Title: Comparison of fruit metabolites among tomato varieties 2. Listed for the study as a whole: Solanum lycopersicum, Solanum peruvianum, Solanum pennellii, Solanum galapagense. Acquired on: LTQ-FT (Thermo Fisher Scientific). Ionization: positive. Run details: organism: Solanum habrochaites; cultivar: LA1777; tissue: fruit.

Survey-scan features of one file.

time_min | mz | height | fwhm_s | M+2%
15.92 | 609.270 | 6.4e4 | 37 | -
15.92 | 377.041 | 5.0e4 | 27 | -
15.92 | 609.299 | 1.2e4 | 33 | -
15.92 | 810.449 | 6.9e3 | 13 | -
15.94 | 365.181 | 4.8e4 | 8 | -
15.94 | 142.097 | 4.6e4 | 25 | -
15.94 | 382.207 | 2.2e4 | 5 | -
15.94 | 203.128 | 1.8e4 | 8 | -
15.94 | 239.212 | 1.0e4 | 10 | -
15.97 | 381.166 | 2.3e4 | 10 | -
15.97 | 1118.724 | 1.8e4 | 18 | -
15.97 | 697.197 | 1.7e4 | 8 | -
15.97 | 207.159 | 1.2e4 | 18 | -
16.00 | 224.186 | 1.2e4 | 31 | -
16.00 | 325.113 | 1.0e4 | 11 | -
16.00 | 324.207 | 1.0e4 | 18 | -
16.03 | 540.612 | 3.5e4 | 34 | -
16.03 | 540.604 | 6.7e3 | 15 | -
16.06 | 504.234 | 5.9e4 | 8 | -
16.06 | 143.118 | 9.1e3 | 26 | -
16.06 | 199.029 | 7.7e3 | 12 | -
16.08 | 379.038 | 4.1e4 | 7 | -
16.08 | 810.900 | 2.3e4 | 26 | -
16.08 | 647.246 | 2.0e4 | 16 | -
16.08 | 407.190 | 1.5e4 | 7 | -
16.08 | 1103.702 | 1.2e4 | 26 | -
16.08 | 207.159 | 1.1e4 | 7 | -
16.08 | 394.334 | 9.7e3 | 12 | -
16.08 | 1139.653 | 9.3e3 | 17 | -
16.08 | 810.880 | 9.0e3 | 15 | -
16.11 | 636.313 | 8.2e4 | 9 | -
16.11 | 142.098 | 4.6e4 | 12 | -
16.11 | 236.184 | 3.9e4 | 12 | -
16.11 | 266.233 | 2.7e4 | 45 | -
16.11 | 274.201 | 2.4e4 | 7 | -
16.11 | 818.913 | 8.5e3 | 24 | -
16.14 | 343.101 | 8.3e4 | 13 | -
16.14 | 617.235 | 5.7e4 | 13 | -
16.14 | 542.187 | 2.7e4 | 7 | -
16.14 | 610.274 | 2.2e4 | 34 | -
16.14 | 610.295 | 8.4e3 | 29 | -
16.17 | 379.039 | 4.8e4 | 27 | -
16.17 | 517.148 | 2.7e4 | 9 | -
16.17 | 380.028 | 1.8e4 | 48 | -
16.17 | 191.092 | 1.5e4 | 6 | -
16.17 | 207.159 | 1.2e4 | 43 | -
16.17 | 195.088 | 1.2e4 | 29 | -
16.20 | 381.166 | 5.3e4 | 14 | -
16.20 | 142.098 | 4.3e4 | 7 | -
16.20 | 1119.729 | 7.9e3 | 9 | -
16.23 | 1027.296 | 6.3e4 | 7 | -
16.23 | 685.198 | 5.5e4 | 7 | -
16.23 | 384.125 | 5.5e4 | 9 | -
16.23 | 222.076 | 4.7e4 | 9 | -
16.23 | 294.264 | 2.3e4 | 62 | -
16.23 | 643.225 | 2.2e4 | 7 | -
16.23 | 981.465 | 1.9e4 | 9 | -
16.23 | 660.172 | 1.8e4 | 9 | -
16.23 | 382.029 | 1.4e4 | 49 | -
16.23 | 1027.266 | 1.0e4 | 9 | -
16.30 | 143.118 | 1.3e4 | 12 | -
16.33 | 142.098 | 4.8e4 | 14 | -
16.33 | 687.215 | 4.2e4 | 10 | -
16.33 | 246.122 | 3.2e4 | 10 | -
16.33 | 432.145 | 1.2e4 | 20 | -
16.35 | 432.151 | 7.4e4 | 21 | -
16.35 | 355.103 | 2.8e4 | 5 | -
16.35 | 378.040 | 2.8e4 | 9 | -
16.35 | 759.286 | 2.5e4 | 9 | -
16.38 | 619.265 | 6.6e4 | 9 | -
16.38 | 362.141 | 2.0e4 | 12 | -
16.41 | 706.258 | 8.2e4 | 10 | -
16.41 | 1033.349 | 7.6e4 | 7 | -
16.41 | 547.194 | 6.4e4 | 9 | -
16.41 | 345.115 | 5.7e4 | 12 | -
16.41 | 527.288 | 5.3e4 | 7 | -
16.41 | 953.396 | 4.5e4 | 12 | -
16.41 | 507.164 | 4.2e4 | 9 | -
16.41 | 711.265 | 3.8e4 | 7 | -
16.41 | 406.171 | 1.5e4 | 7 | -
16.44 | 401.115 | 5.3e4 | 9 | -
16.44 | 689.244 | 4.0e4 | 9 | -
16.44 | 982.476 | 2.6e4 | 14 | -
16.44 | 433.154 | 1.7e4 | 23 | -
16.44 | 689.256 | 1.3e4 | 7 | -
16.47 | 381.036 | 1.9e4 | 48 | -
16.50 | 427.197 | 5.1e4 | 7 | -
16.50 | 445.201 | 2.5e4 | 7 | -
16.50 | 328.233 | 1.5e4 | 5 | -
16.50 | 363.155 | 1.4e4 | 30 | -
16.53 | 381.166 | 5.2e4 | 41 | -
16.53 | 264.147 | 3.9e4 | 5 | -
16.53 | 249.206 | 3.1e4 | 55 | -
16.53 | 380.028 | 1.3e4 | 8 | -
16.56 | 743.203 | 7.5e4 | 6 | -
16.56 | 274.201 | 6.0e4 | 6 | -
16.56 | 540.612 | 3.1e4 | 27 | -
16.58 | 377.041 | 5.0e4 | 25 | -
16.58 | 379.038 | 4.5e4 | 16 | -
16.58 | 300.646 | 2.5e4 | 9 | -
16.58 | 554.178 | 1.9e4 | 11 | -
16.61 | 627.155 | 5.9e4 | 6 | -
16.61 | 810.398 | 2.8e4 | 25 | -
16.63 | 276.217 | 7.0e4 | 7 | -
16.63 | 484.181 | 5.8e4 | 12 | -
16.65 | 431.117 | 7.8e4 | 7 | -
16.65 | 142.097 | 4.5e4 | 13 | -
16.68 | 441.322 | 6.4e4 | 10 | -
16.68 | 455.348 | 3.9e4 | 9 | -
16.68 | 413.301 | 2.9e4 | 9 | -
16.70 | 634.297 | 4.2e4 | 7 | -
16.70 | 810.954 | 7.6e3 | 15 | -
16.73 | 609.239 | 3.7e4 | 8 | -
16.73 | 328.139 | 2.1e4 | 19 | -
16.73 | 429.210 | 2.0e4 | 6 | -
16.73 | 821.324 | 1.5e4 | 9 | -
16.73 | 591.255 | 6.7e3 | 6 | -
16.75 | 591.265 | 4.0e4 | 8 | -
16.75 | 810.434 | 1.3e4 | 13 | -
16.75 | 309.998 | 1.3e4 | 46 | -
16.78 | 811.418 | 6.7e4 | 28 | -
16.78 | 204.087 | 4.3e4 | 6 | -
16.78 | 810.900 | 2.6e4 | 11 | -
16.78 | 619.250 | 1.2e4 | 8 | -
16.78 | 381.161 | 8.5e3 | 13 | -
16.81 | 376.033 | 4.4e4 | 9 | -
16.81 | 469.354 | 2.4e4 | 13 | -
16.81 | 540.947 | 2.3e4 | 10 | -
16.81 | 610.295 | 7.1e3 | 11 | -
16.83 | 429.212 | 3.9e4 | 9 | -
16.83 | 504.117 | 1.7e4 | 8 | -
16.83 | 363.155 | 1.3e4 | 13 | -
16.83 | 810.935 | 1.1e4 | 25 | -
16.86 | 142.098 | 4.7e4 | 15 | -
16.86 | 294.264 | 2.0e4 | 24 | -
16.88 | 204.087 | 6.1e4 | 5 | -
16.91 | 325.149 | 6.9e4 | 10 | -
16.91 | 669.261 | 3.8e4 | 5 | -
16.91 | 198.185 | 1.7e4 | 40 | -
16.91 | 610.212 | 1.2e4 | 13 | -
16.91 | 380.037 | 9.3e3 | 17 | -
16.94 | 453.234 | 8.2e4 | 8 | -
16.94 | 377.042 | 4.4e4 | 17 | -
16.94 | 319.149 | 2.7e4 | 9 | -
16.94 | 325.113 | 2.6e4 | 14 | -
16.94 | 743.151 | 2.1e4 | 10 | -
16.94 | 233.063 | 1.4e4 | 17 | -
16.94 | 249.203 | 6.9e3 | 12 | -
16.97 | 663.264 | 6.6e4 | 8 | -
16.97 | 669.226 | 5.1e4 | 12 | -
16.97 | 713.189 | 3.0e4 | 14 | -
17.01 | 851.286 | 8.3e4 | 10 | -
17.01 | 1377.460 | 7.6e4 | 8 | -
17.01 | 345.115 | 4.5e4 | 12 | -
17.01 | 1033.314 | 4.1e4 | 8 | -
17.01 | 527.177 | 4.0e4 | 8 | -
17.01 | 249.206 | 3.4e4 | 45 | -
17.01 | 507.164 | 3.2e4 | 10 | -
17.01 | 265.084 | 2.9e4 | 8 | -
17.01 | 266.233 | 2.8e4 | 47 | -
17.01 | 1057.304 | 2.2e4 | 8 | -
17.05 | 953.396 | 4.3e4 | 15 | -
17.05 | 689.254 | 4.3e4 | 12 | -
17.05 | 706.242 | 2.2e4 | 10 | -
17.05 | 364.092 | 2.1e4 | 10 | -
17.05 | 727.188 | 1.7e4 | 10 | -
17.05 | 383.075 | 1.6e4 | 12 | -
17.05 | 1495.779 | 1.3e4 | 23 | -
17.05 | 143.118 | 1.3e4 | 20 | -
17.08 | 378.039 | 2.4e4 | 12 | -
17.08 | 982.475 | 2.3e4 | 14 | -
17.08 | 239.212 | 1.3e4 | 34 | -
17.08 | 382.030 | 1.2e4 | 30 | -
17.08 | 609.301 | 1.2e4 | 55 | -
17.08 | 195.088 | 1.1e4 | 60 | -
17.11 | 142.098 | 5.4e4 | 5 | -
17.11 | 276.217 | 3.9e4 | 7 | -
17.11 | 474.254 | 1.3e4 | 7 | -
17.14 | 474.261 | 7.5e4 | 7 | -
17.14 | 547.146 | 7.4e4 | 7 | -
17.14 | 381.166 | 1.9e4 | 18 | -
17.17 | 703.247 | 4.2e4 | 7 | -
17.17 | 536.198 | 2.3e4 | 7 | -
17.17 | 469.239 | 1.8e4 | 13 | -
17.17 | 720.272 | 1.2e4 | 9 | -
17.20 | 325.113 | 5.8e4 | 11 | -
17.20 | 989.482 | 2.3e4 | 12 | -
17.20 | 472.245 | 2.3e4 | 17 | -
17.20 | 1118.728 | 1.8e4 | 37 | -
17.20 | 324.207 | 1.1e4 | 37 | -
17.20 | 447.223 | 1.1e4 | 14 | -
17.23 | 683.242 | 3.7e4 | 8 | -
17.23 | 420.187 | 3.1e4 | 8 | -
17.23 | 359.131 | 2.8e4 | 10 | -
17.23 | 487.167 | 1.5e4 | 24 | -
17.23 | 343.124 | 1.4e4 | 14 | -
17.27 | 142.098 | 6.8e4 | 36 | -
17.27 | 376.158 | 5.0e4 | 13 | -
17.27 | 734.273 | 3.9e4 | 8 | -
17.27 | 397.091 | 2.6e4 | 10 | -
